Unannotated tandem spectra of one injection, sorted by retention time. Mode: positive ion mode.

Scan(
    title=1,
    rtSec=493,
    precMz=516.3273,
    moz=np.array([516.3265, 310.2806, 309.2788]),
    intensity=np.array([1000, 10, 44])
)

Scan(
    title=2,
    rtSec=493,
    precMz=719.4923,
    moz=np.array([719.4924]),
    intensity=np.array([1000])
)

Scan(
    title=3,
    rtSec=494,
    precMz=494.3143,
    moz=np.array([494.3137, 310.2869, 309.2787, 158.9627]),
    intensity=np.array([1000, 8, 36, 5])
)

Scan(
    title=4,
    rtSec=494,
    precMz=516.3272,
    moz=np.array([516.3270, 310.2861, 309.2788, 128.9519, 97.1021, 89.0583]),
    intensity=np.array([1000, 14, 28, 14, 7, 6])
)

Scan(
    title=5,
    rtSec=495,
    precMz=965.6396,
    moz=np.array([965.6396, 310.2825, 309.2788, 226.9533, 158.9628]),
    intensity=np.array([1000, 8, 10, 9, 5])
)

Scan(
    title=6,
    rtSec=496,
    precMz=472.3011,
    moz=np.array([472.3016, 309.2782, 200.9505]),
    intensity=np.array([1000, 88, 69])
)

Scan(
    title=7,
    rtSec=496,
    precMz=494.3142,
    moz=np.array([494.3133, 226.9528, 158.9648]),
    intensity=np.array([1000, 67, 61])
)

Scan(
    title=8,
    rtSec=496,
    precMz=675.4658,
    moz=np.array([675.4660, 673.4302, 672.4345, 404.9135, 336.9301, 226.9495, 216.9185, 200.9510, 90.9745, 64.9797]),
    intensity=np.array([1000, 23, 42, 13, 27, 26, 19, 119, 19, 14])
)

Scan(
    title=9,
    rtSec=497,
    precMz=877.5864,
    moz=np.array([877.5863]),
    intensity=np.array([1000])
)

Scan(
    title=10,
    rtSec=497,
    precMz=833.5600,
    moz=np.array([833.5602]),
    intensity=np.array([1000])
)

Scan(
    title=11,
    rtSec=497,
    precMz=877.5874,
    moz=np.array([877.5861]),
    intensity=np.array([1000])
)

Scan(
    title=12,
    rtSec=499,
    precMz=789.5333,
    moz=np.array([789.5334]),
    intensity=np.array([1000])
)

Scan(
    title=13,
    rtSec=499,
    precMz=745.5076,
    moz=np.array([745.5067]),
    intensity=np.array([1000])
)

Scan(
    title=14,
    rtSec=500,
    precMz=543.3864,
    moz=np.array([543.3859, 311.2922, 200.9511]),
    intensity=np.array([1000, 21, 124])
)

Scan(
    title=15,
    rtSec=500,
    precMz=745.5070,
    moz=np.array([745.5068]),
    intensity=np.array([1000])
)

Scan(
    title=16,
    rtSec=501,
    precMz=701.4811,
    moz=np.array([701.4804]),
    intensity=np.array([1000])
)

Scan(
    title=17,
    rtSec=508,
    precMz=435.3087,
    moz=np.array([435.3085]),
    intensity=np.array([1000])
)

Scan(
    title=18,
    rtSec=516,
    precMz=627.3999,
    moz=np.array([627.4009, 624.0321, 607.3779, 542.0051, 226.9502, 218.9216, 216.9199, 200.9514, 158.9617, 90.9748]),
    intensity=np.array([1000, 126, 28, 48, 66, 52, 58, 27, 57, 30])
)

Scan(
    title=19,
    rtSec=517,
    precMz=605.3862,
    moz=np.array([605.3859, 603.3958, 602.3747, 336.9228, 311.2932, 226.9516, 200.9515, 128.9534, 90.9794, 64.9792]),
    intensity=np.array([1000, 13, 19, 14, 16, 26, 158, 13, 25, 18])
)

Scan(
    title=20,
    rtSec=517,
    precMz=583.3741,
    moz=np.array([583.3730, 312.8331, 311.2974, 184.8864]),
    intensity=np.array([1000, 7, 40, 8])
)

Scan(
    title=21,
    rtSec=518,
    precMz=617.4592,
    moz=np.array([617.4599, 583.8763, 583.3742, 558.0143, 540.0055, 477.9879, 475.9940, 455.9843, 393.9715, 331.9534]),
    intensity=np.array([1000, 154, 227, 145, 428, 174, 71, 84, 88, 78])
)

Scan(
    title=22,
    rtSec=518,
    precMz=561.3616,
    moz=np.array([561.3612, 559.5187, 559.1347, 313.2967, 312.2987, 311.2951, 242.8475, 184.8894, 90.9758]),
    intensity=np.array([1000, 12, 16, 6, 12, 32, 8, 9, 6])
)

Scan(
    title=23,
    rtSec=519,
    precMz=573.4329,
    moz=np.array([573.4347, 540.3490, 539.8524, 539.3458, 310.9225, 184.8878, 128.9534]),
    intensity=np.array([1000, 130, 208, 276, 20, 19, 25])
)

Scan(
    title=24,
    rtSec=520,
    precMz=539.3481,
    moz=np.array([539.3484, 537.3401, 311.2954, 283.2689, 282.2811, 256.2670, 200.9510, 158.9635, 128.9511]),
    intensity=np.array([1000, 6, 37, 6, 10, 9, 70, 11, 6])
)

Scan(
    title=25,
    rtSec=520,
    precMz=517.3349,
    moz=np.array([517.3343, 375.1983, 312.2982, 311.2956, 200.9506, 184.8903, 158.9639, 128.9513]),
    intensity=np.array([1000, 6, 16, 54, 7, 7, 7, 8])
)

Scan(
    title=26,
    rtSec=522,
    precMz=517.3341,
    moz=np.array([517.3340, 514.5191, 311.2939]),
    intensity=np.array([1000, 11, 24])
)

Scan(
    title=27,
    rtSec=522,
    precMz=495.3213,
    moz=np.array([495.3203, 493.2327, 312.2995, 311.2944, 226.9470, 158.9643, 90.9751]),
    intensity=np.array([1000, 13, 14, 45, 14, 31, 24])
)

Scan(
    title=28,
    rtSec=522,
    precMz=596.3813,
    moz=np.array([596.3815, 593.6121, 338.3091, 337.3069, 326.8972, 312.3241, 216.9225, 200.9512, 190.9192]),
    intensity=np.array([1000, 17, 15, 16, 13, 24, 23, 87, 16])
)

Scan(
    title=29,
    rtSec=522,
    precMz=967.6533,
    moz=np.array([967.6547, 966.1369, 965.6264, 488.8923, 420.9018, 368.8856, 352.8934, 226.9503, 216.9205, 158.9627]),
    intensity=np.array([1000, 7, 8, 6, 10, 5, 8, 21, 6, 17])
)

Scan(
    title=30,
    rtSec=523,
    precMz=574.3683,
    moz=np.array([574.3665, 437.2352, 337.3078, 244.8470, 242.8442]),
    intensity=np.array([1000, 8, 16, 8, 12])
)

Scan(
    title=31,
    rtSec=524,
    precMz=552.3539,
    moz=np.array([552.3541, 550.6295, 337.3093, 298.3511, 242.8432, 226.9509, 216.9222, 158.9637]),
    intensity=np.array([1000, 50, 23, 6, 9, 10, 10, 6])
)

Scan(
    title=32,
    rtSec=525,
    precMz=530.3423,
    moz=np.array([530.3417, 527.3861, 338.3149, 337.3070, 200.9509, 190.9216, 158.9651, 90.9771]),
    intensity=np.array([1000, 8, 6, 25, 20, 10, 10, 6])
)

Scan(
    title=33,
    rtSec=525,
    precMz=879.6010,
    moz=np.array([879.6006, 336.9246, 226.9497, 200.9501]),
    intensity=np.array([1000, 11, 13, 5])
)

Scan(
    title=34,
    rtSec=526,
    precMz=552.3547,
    moz=np.array([552.3534, 550.6247]),
    intensity=np.array([1000, 230])
)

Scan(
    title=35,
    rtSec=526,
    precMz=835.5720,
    moz=np.array([835.5745, 833.5602, 226.9500]),
    intensity=np.array([1000, 41, 13])
)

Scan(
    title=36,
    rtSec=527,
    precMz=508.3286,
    moz=np.array([508.3276, 505.3405, 337.3105, 184.8908, 90.9764]),
    intensity=np.array([1000, 15, 16, 17, 17])
)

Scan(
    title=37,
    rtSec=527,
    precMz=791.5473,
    moz=np.array([791.5471, 789.5311]),
    intensity=np.array([1000, 15])
)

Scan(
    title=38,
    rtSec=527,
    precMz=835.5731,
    moz=np.array([835.5744, 833.5685, 832.5497, 430.9137, 368.8891, 362.9243, 307.2682, 226.9515, 200.9484, 158.9615]),
    intensity=np.array([1000, 33, 8, 18, 14, 17, 7, 78, 16, 14])
)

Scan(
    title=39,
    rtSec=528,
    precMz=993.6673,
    moz=np.array([993.6681, 791.5399, 456.8489, 446.9020, 310.9296, 226.9506, 216.9214, 200.9517, 158.9633]),
    intensity=np.array([1000, 19, 18, 29, 19, 96, 20, 20, 56])
)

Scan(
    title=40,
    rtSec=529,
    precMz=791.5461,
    moz=np.array([791.5469, 790.0099, 789.5319, 789.4005, 788.4803, 769.8157, 294.9335, 226.9526, 200.9529, 158.9637]),
    intensity=np.array([1000, 9, 264, 9, 10, 12, 9, 36, 10, 20])
)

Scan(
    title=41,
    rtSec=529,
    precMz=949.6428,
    moz=np.array([949.6398, 747.5234, 473.8307, 404.9199, 336.9280, 226.9514, 200.9521, 158.9642, 140.0673, 90.9768]),
    intensity=np.array([1000, 11, 11, 13, 33, 40, 12, 23, 11, 15])
)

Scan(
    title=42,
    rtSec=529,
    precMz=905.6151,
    moz=np.array([905.6143, 881.8759, 226.9510, 158.9605]),
    intensity=np.array([1000, 6, 14, 5])
)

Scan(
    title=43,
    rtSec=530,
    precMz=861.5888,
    moz=np.array([861.5876, 837.8436, 226.9501]),
    intensity=np.array([1000, 5, 13])
)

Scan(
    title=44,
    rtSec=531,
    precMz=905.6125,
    moz=np.array([905.6130, 903.5403, 498.8969, 430.9188, 362.9273, 226.9501, 200.9490, 158.9651, 140.0684]),
    intensity=np.array([1000, 27, 26, 43, 37, 207, 32, 120, 29])
)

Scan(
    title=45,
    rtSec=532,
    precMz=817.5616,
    moz=np.array([817.5615, 815.5421, 226.9487]),
    intensity=np.array([1000, 5, 11])
)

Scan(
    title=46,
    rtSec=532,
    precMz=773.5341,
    moz=np.array([773.5352, 771.5104, 226.9500, 200.9528]),
    intensity=np.array([1000, 5, 16, 5])
)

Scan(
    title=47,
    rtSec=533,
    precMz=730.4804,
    moz=np.array([728.7916, 728.4832, 727.9566, 710.4448, 388.8587, 336.9253, 329.2427, 320.8624, 252.8758, 200.9509]),
    intensity=np.array([583, 1000, 402, 557, 464, 459, 546, 665, 423, 742])
)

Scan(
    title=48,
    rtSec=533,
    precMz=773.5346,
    moz=np.array([773.5337, 769.8187, 754.4625, 708.4608, 329.2417, 307.2646, 226.9494, 200.9481, 158.9599, 90.9753]),
    intensity=np.array([1000, 7, 6, 6, 11, 5, 26, 6, 9, 6])
)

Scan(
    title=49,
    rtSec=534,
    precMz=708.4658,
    moz=np.array([708.4632, 706.4294, 705.9418, 339.3131, 338.3090, 337.3061, 307.2597, 226.9513, 200.9504, 158.9605]),
    intensity=np.array([1000, 62, 34, 40, 102, 196, 38, 50, 100, 41])
)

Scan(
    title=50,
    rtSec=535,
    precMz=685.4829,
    moz=np.array([685.4824, 683.3958, 226.9461, 218.9160, 216.9231, 158.9622]),
    intensity=np.array([1000, 5, 8, 10, 11, 6])
)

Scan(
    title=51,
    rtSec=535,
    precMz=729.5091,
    moz=np.array([729.5054, 710.4420, 388.8459, 320.8623, 307.2599, 264.9281, 226.9508, 216.9185, 200.9520, 158.9662]),
    intensity=np.array([1000, 38, 34, 47, 56, 36, 46, 39, 40, 36])
)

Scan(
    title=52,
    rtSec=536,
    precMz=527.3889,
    moz=np.array([527.3867, 525.2921, 320.8629, 252.8694, 200.9502, 184.8869, 128.9505, 90.9766]),
    intensity=np.array([1000, 149, 48, 57, 173, 104, 51, 76])
)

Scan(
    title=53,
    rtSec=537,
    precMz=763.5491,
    moz=np.array([763.5518, 739.7900, 739.4502, 730.9782, 437.1870, 226.9492, 216.9213, 200.9506, 158.9623, 90.9780]),
    intensity=np.array([1000, 56, 48, 79, 39, 158, 128, 54, 62, 48])
)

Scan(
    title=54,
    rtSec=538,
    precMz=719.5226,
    moz=np.array([719.5230, 686.9505, 686.4467, 310.9238, 252.8767, 242.9359, 226.9493, 200.9532, 174.9506, 158.9633]),
    intensity=np.array([1000, 16, 12, 27, 8, 9, 15, 24, 16, 8])
)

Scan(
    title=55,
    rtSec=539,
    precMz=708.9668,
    moz=np.array([708.9692, 707.4525, 642.4162, 307.2598, 226.9499, 218.9189, 200.9494, 158.9633, 90.9752]),
    intensity=np.array([1000, 304, 57, 56, 119, 53, 260, 84, 74])
)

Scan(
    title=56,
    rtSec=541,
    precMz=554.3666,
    moz=np.array([554.3655, 552.8537, 552.3519, 551.6311, 226.9487, 216.9211, 200.9506, 158.9623, 128.9506, 90.9763]),
    intensity=np.array([686, 748, 1000, 137, 136, 213, 58, 136, 62, 145])
)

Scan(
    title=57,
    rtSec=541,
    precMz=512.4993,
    moz=np.array([512.4996, 510.3403, 311.2885, 284.2645, 283.2617, 274.2711, 257.2656, 256.2617, 228.2322, 88.0750]),
    intensity=np.array([748, 67, 41, 157, 881, 92, 96, 1000, 41, 34])
)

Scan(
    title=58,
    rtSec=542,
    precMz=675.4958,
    moz=np.array([675.4948, 673.4391, 651.3987, 336.9248, 264.9262, 226.9520, 216.9231, 200.9507, 158.9628]),
    intensity=np.array([1000, 35, 23, 137, 26, 28, 24, 397, 38])
)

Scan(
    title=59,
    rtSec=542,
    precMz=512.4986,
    moz=np.array([512.4989, 510.8428, 510.3384, 284.2642, 283.2610, 274.2703, 257.2628, 256.2614, 184.8857, 102.0906]),
    intensity=np.array([927, 195, 250, 231, 903, 155, 223, 1000, 72, 68])
)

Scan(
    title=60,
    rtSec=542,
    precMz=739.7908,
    moz=np.array([739.7917, 736.4656, 696.1020, 640.3762, 640.0371, 336.9227, 227.2002, 226.9474, 216.9205, 200.9494]),
    intensity=np.array([1000, 45, 78, 39, 99, 64, 47, 76, 48, 217])
)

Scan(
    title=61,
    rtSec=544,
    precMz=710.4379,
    moz=np.array([710.4387, 708.4603, 707.4597, 611.3487, 611.0132, 610.6856, 252.8804, 226.9503, 200.9489, 158.9639]),
    intensity=np.array([1000, 220, 94, 61, 81, 116, 48, 76, 181, 46])
)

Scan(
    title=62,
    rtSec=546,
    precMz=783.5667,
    moz=np.array([414.2675, 413.2605, 394.2947, 393.2934, 393.2444, 378.9111, 310.9269, 301.1390, 242.9351, 200.9522]),
    intensity=np.array([197, 559, 161, 1000, 59, 121, 88, 81, 68, 90])
)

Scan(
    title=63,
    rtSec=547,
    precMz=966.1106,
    moz=np.array([966.1104, 900.0712, 816.9960, 816.4888, 624.8395, 352.9081, 307.2603, 226.9484, 200.9527, 158.9617]),
    intensity=np.array([1000, 69, 42, 39, 29, 32, 39, 88, 40, 81])
)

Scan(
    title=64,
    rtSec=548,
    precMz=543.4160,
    moz=np.array([543.4166, 540.5327, 311.3001, 294.8635, 226.8752, 216.9171, 200.9498, 184.8876, 158.9625, 64.9758]),
    intensity=np.array([1000, 15, 16, 13, 16, 13, 154, 19, 22, 22])
)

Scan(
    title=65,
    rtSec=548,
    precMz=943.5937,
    moz=np.array([943.5931, 878.5614, 877.5446, 794.4792, 404.9099, 336.9235, 307.2580, 226.9487, 200.9492, 158.9633]),
    intensity=np.array([1000, 21, 26, 35, 25, 57, 24, 63, 40, 54])
)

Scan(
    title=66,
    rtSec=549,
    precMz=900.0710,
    moz=np.array([900.0712, 750.9478, 750.4536, 488.8749, 420.8943, 352.9000, 226.9477, 200.9483, 199.1656, 158.9597]),
    intensity=np.array([1000, 30, 61, 22, 29, 22, 118, 30, 46, 24])
)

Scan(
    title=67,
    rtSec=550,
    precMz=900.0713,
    moz=np.array([900.0668, 833.5308, 751.4483, 750.4395, 488.8876, 430.9035, 352.9012, 226.9478, 200.9477, 158.9599]),
    intensity=np.array([1000, 40, 47, 86, 56, 45, 52, 219, 73, 52])
)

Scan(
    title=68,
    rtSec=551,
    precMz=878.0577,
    moz=np.array([878.0569, 876.5477, 840.5341, 729.4449, 728.9301, 728.4308, 336.9211, 226.9484, 216.9201, 200.9479]),
    intensity=np.array([1000, 27, 30, 38, 40, 84, 63, 114, 25, 81])
)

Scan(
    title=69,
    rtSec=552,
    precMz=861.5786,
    moz=np.array([861.5790, 858.0587, 833.5315, 456.8331, 388.8460, 226.9443, 216.9171, 200.9525, 158.9622, 90.9755]),
    intensity=np.array([1000, 13, 12, 14, 11, 34, 8, 12, 17, 16])
)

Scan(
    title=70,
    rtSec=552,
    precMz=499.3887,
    moz=np.array([499.3874, 252.8689, 226.9484, 184.8850, 158.9608, 90.9751]),
    intensity=np.array([1000, 81, 333, 194, 606, 265])
)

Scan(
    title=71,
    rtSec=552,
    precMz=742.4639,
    moz=np.array([742.4634, 719.4402, 719.1071, 718.7729, 472.8960, 400.8943, 336.9226, 226.9484, 200.9492, 158.9598]),
    intensity=np.array([1000, 129, 124, 58, 65, 57, 208, 164, 488, 63])
)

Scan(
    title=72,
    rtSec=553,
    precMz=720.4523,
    moz=np.array([720.4531, 718.7683, 378.9072, 310.9207, 227.1978, 226.9452, 200.9479, 174.9495, 158.9612, 90.9760]),
    intensity=np.array([1000, 198, 33, 75, 53, 30, 42, 32, 33, 27])
)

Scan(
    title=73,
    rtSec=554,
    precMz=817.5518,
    moz=np.array([817.5518, 786.9814, 786.4944, 720.4493, 352.9056, 226.9464, 216.9198, 200.9491, 158.9597]),
    intensity=np.array([1000, 6, 5, 5, 9, 24, 12, 9, 21])
)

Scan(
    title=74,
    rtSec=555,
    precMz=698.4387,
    moz=np.array([698.4380, 362.9283, 294.8551, 227.1964, 226.9466, 226.8728, 216.9179, 200.9488, 158.9622, 90.9738]),
    intensity=np.array([1000, 11, 10, 22, 110, 16, 10, 13, 34, 12])
)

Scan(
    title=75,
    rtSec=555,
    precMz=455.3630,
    moz=np.array([455.3634, 252.8690, 185.8886, 184.8842]),
    intensity=np.array([1000, 99, 45, 323])
)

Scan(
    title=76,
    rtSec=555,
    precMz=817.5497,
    moz=np.array([817.5520, 752.4767, 352.8969, 336.9171, 310.9258, 226.9476, 216.9191, 200.9457, 158.9611, 140.0670]),
    intensity=np.array([1000, 45, 45, 56, 73, 215, 80, 132, 76, 47])
)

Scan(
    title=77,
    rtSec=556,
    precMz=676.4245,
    moz=np.array([676.4247, 674.7473, 656.3986, 642.9238, 336.9213, 227.1952, 226.9502, 200.9484, 158.9606]),
    intensity=np.array([1000, 38, 9, 7, 39, 29, 11, 142, 8])
)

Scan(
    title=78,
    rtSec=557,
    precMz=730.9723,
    moz=np.array([730.9740, 705.0906, 704.7695, 698.4362, 388.8438, 320.8581, 252.8665, 226.9468, 200.9473, 158.9579]),
    intensity=np.array([1000, 70, 83, 91, 159, 165, 51, 295, 211, 62])
)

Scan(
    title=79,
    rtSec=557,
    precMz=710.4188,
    moz=np.array([708.4564, 707.4443, 689.7531, 689.4124, 677.9305, 677.4305, 676.9236, 676.4240, 226.9463, 200.9481]),
    intensity=np.array([1000, 158, 109, 122, 121, 171, 492, 626, 154, 206])
)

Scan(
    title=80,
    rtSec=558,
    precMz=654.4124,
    moz=np.array([654.4122, 227.1964, 226.9486, 200.9479]),
    intensity=np.array([1000, 39, 10, 9])
)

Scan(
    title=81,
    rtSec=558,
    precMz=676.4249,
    moz=np.array([676.4228, 674.7462, 656.0723, 336.9196, 226.9483, 218.9141, 200.9484, 184.8856, 158.9630, 128.9475]),
    intensity=np.array([458, 95, 50, 314, 196, 55, 1000, 62, 127, 67])
)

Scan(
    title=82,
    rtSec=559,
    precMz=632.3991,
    moz=np.array([632.3990, 612.0457, 228.1974, 227.1960, 226.9455, 158.9614]),
    intensity=np.array([1000, 9, 5, 22, 14, 10])
)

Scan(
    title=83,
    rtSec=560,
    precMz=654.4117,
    moz=np.array([654.4111, 631.0604, 620.4075, 612.3779, 612.0477, 227.1972, 226.9490, 200.9475, 158.9613, 90.9741]),
    intensity=np.array([1000, 40, 26, 22, 22, 29, 59, 64, 27, 23])
)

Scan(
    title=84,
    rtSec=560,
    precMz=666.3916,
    moz=np.array([664.4318, 663.4224, 633.9039, 633.4006, 632.8998, 632.4005, 311.2895, 226.9460, 200.9469, 158.9621]),
    intensity=np.array([41, 29, 112, 348, 733, 1000, 26, 82, 117, 41])
)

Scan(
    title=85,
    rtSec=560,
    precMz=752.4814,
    moz=np.array([752.4828, 750.4891, 749.9783, 709.3499, 352.8891, 342.8651, 226.9474, 216.9179, 200.9490, 158.9585]),
    intensity=np.array([1000, 93, 85, 67, 70, 72, 363, 199, 171, 134])
)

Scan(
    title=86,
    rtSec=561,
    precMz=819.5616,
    moz=np.array([819.5638, 817.5527, 817.5118, 420.7717, 410.8566, 352.8918, 226.9466, 216.9218, 200.9463, 158.9606]),
    intensity=np.array([1000, 62, 42, 48, 48, 98, 311, 127, 50, 92])
)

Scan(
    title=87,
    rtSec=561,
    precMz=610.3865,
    moz=np.array([610.3865, 336.9191, 228.2000, 227.1958, 200.9472]),
    intensity=np.array([1000, 5, 7, 25, 48])
)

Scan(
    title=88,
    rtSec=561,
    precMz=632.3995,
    moz=np.array([632.3992, 362.8455, 294.8561, 228.1968, 227.1926, 226.9469, 216.9191, 184.8846, 158.9602, 90.9751]),
    intensity=np.array([1000, 22, 25, 14, 19, 95, 12, 15, 44, 20])
)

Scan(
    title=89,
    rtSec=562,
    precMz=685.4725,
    moz=np.array([685.4739, 660.3953, 356.0634, 355.0676, 226.9486, 216.9171, 200.9460, 158.9614, 140.0663, 90.9745]),
    intensity=np.array([1000, 11, 12, 15, 26, 33, 11, 19, 11, 14])
)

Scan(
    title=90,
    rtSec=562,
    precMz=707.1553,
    moz=np.array([707.1544, 676.9225, 676.4245, 610.3932, 310.9235, 232.9044, 226.9485, 216.9165, 200.9476, 158.9621]),
    intensity=np.array([1000, 22, 13, 36, 16, 15, 35, 12, 68, 15])
)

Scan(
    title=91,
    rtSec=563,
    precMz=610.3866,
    moz=np.array([610.3865, 336.9191, 228.1994, 227.1966, 200.9481, 158.9582, 90.9741]),
    intensity=np.array([1000, 11, 6, 22, 77, 7, 5])
)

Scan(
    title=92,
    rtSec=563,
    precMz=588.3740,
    moz=np.array([588.3735, 568.0235, 227.1968]),
    intensity=np.array([1000, 5, 23])
)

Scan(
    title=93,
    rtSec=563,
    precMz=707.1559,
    moz=np.array([707.1569, 588.3829, 336.9246, 252.8715, 242.9307, 226.9493, 200.9488, 174.9476, 158.9612, 90.9751]),
    intensity=np.array([1000, 50, 81, 56, 43, 178, 276, 62, 77, 75])
)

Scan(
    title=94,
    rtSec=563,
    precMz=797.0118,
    moz=np.array([797.0101, 795.5110, 647.8823, 647.3876, 524.8167, 326.8929, 320.8542, 226.9462, 200.9483, 158.9583]),
    intensity=np.array([1000, 81, 53, 189, 32, 32, 52, 120, 61, 32])
)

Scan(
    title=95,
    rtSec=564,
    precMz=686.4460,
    moz=np.array([686.4416, 654.9155, 654.4120, 589.3708, 588.8773, 588.3735, 226.9464, 216.9179, 174.9459, 158.9580]),
    intensity=np.array([937, 225, 222, 235, 516, 1000, 244, 235, 108, 321])
)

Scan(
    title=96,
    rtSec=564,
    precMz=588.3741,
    moz=np.array([588.3740, 227.1955]),
    intensity=np.array([1000, 17])
)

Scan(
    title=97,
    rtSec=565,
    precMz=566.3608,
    moz=np.array([566.3610, 227.1953, 226.9482, 158.9599]),
    intensity=np.array([1000, 16, 29, 20])
)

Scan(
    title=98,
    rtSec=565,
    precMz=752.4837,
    moz=np.array([752.4824, 604.8671, 604.3647, 603.8588, 603.3604, 284.9036, 226.9474, 218.9154, 216.9193, 158.9604]),
    intensity=np.array([1000, 20, 31, 111, 198, 25, 62, 14, 62, 19])
)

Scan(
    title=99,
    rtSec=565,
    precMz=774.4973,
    moz=np.array([774.4970, 772.0062, 625.3754, 430.9049, 368.8781, 336.9271, 226.9458, 216.9206, 200.9492, 158.9615]),
    intensity=np.array([1000, 44, 68, 39, 49, 50, 281, 40, 107, 77])
)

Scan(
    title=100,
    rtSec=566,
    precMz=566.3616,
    moz=np.array([566.3611, 227.1953, 226.9465, 158.9608]),
    intensity=np.array([1000, 14, 10, 8])
)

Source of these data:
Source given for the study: Marine Sediment
Mass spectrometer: impact
Extract: 50% methanol
Method: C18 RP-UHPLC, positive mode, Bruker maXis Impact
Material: marine reef sediment
Title: SEED Sediment Samples Dec 2018
Tags: Marine Sediment, Reef, Soil
MassIVE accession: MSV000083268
